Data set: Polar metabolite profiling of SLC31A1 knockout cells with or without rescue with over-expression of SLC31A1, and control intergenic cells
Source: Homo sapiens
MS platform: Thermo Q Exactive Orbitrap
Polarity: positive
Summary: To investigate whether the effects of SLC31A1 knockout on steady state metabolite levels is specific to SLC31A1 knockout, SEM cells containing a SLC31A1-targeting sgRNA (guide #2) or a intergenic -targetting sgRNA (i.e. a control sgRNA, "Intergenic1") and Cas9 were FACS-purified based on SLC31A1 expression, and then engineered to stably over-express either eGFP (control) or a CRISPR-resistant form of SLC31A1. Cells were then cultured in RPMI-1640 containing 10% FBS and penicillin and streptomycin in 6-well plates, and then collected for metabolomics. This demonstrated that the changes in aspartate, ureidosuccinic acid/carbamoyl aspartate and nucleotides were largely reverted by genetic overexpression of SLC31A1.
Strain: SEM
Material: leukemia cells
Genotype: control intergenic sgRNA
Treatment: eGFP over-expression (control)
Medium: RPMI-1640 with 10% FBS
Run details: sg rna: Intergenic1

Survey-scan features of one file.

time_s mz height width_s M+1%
170 314.141 2.5e5 29 -
170 211.169 2.1e5 85 -
170 208.154 1.9e5 16 -
170 481.187 1.9e5 30 -
170 194.081 1.8e5 18 -
170 216.196 1.8e5 11 -
170 174.098 1.6e5 21 -
172 268.960 1.8e6 53 -
172 471.204 1.4e6 53 -
172 293.157 1.3e6 34 -
172 294.054 9.3e5 27 -
172 291.141 8.9e5 34 -
172 157.170 7.9e5 47 -
172 169.061 6.1e5 19 -
172 203.183 4.8e5 26 -
172 568.992 3.8e5 22 -
172 112.112 3.7e5 63 -
172 469.187 3.6e5 43 -
172 415.145 3.6e5 45 -
172 437.047 2.9e5 21 -
172 205.097 2.9e5 16 -
172 192.077 2.9e5 14 -
172 398.159 2.6e5 37 -
172 297.995 2.3e5 21 -
172 297.128 2.3e5 18 -
172 136.100 2.2e5 14 -
172 213.087 2.1e5 29 -
172 155.054 2.0e5 13 -
172 142.086 2.0e5 10 -
172 309.987 1.6e5 11 -
172 200.128 1.6e5 13 -
173 160.097 1.9e5 27 -
173 225.159 1.7e5 24 -
173 332.150 1.7e5 13 -
175 157.061 2.3e6 18 -
175 159.088 8.7e5 21 -
175 125.034 2.3e5 13 -
175 449.222 2.0e5 14 -
176 104.107 1.6e6 89 -
176 395.140 3.9e5 22 -
176 472.207 2.4e5 38 -
176 230.108 2.2e5 29 -
176 346.167 2.0e5 14 -
178 313.137 2.4e6 37 -
178 431.037 2.3e6 21 16
178 85.076 2.1e6 8 -
178 259.115 1.2e6 38 -
178 186.149 1.1e6 24 -
178 217.093 5.6e5 19 -
178 194.118 5.2e5 134 -
178 109.076 5.1e5 73 -
178 89.071 4.4e5 16 -
178 284.110 4.3e5 32 -
178 324.084 4.2e5 42 -
178 284.934 4.2e5 53 -
178 422.247 3.5e5 34 -
178 143.045 3.1e5 13 -
178 543.236 3.1e5 37 -
178 269.099 2.8e5 80 -
178 514.932 2.8e5 40 -
178 365.189 2.8e5 35 -
178 336.326 2.7e5 83 -
178 239.075 2.6e5 14 -
178 601.266 2.3e5 54 -
178 236.122 2.2e5 11 -
178 131.118 2.1e5 8 -
178 279.159 2.0e5 78 -
178 368.316 1.9e5 45 -
178 142.050 1.9e5 13 -
178 448.993 1.9e5 13 -
178 211.180 1.7e5 24 -
178 129.139 1.7e5 16 -
178 269.964 1.5e5 13 -
180 204.159 1.0e6 19 -
180 229.154 6.4e5 81 -
180 99.092 5.9e5 29 -
180 145.043 4.7e5 13 -
180 354.337 4.4e5 93 -
180 146.117 4.3e5 26 -
180 415.179 2.8e5 66 -
180 108.068 2.8e5 16 -
180 243.119 2.7e5 50 -
180 513.229 2.3e5 30 -
180 436.061 2.2e5 32 -
180 84.057 2.1e5 16 -
180 156.991 2.0e5 24 -
180 776.579 2.0e5 29 -
180 354.075 2.0e5 14 -
180 573.261 1.7e5 10 -
181 243.983 3.1e5 26 -
181 115.095 2.7e5 27 -
183 387.171 1.0e6 32 -
183 307.038 1.0e6 18 -
183 310.049 8.1e5 29 -
183 139.050 4.4e5 19 -
183 284.197 4.4e5 62 -
183 134.081 3.1e5 16 -
183 541.236 2.5e5 29 -
183 336.199 2.5e5 22 -
183 152.071 2.0e5 53 -
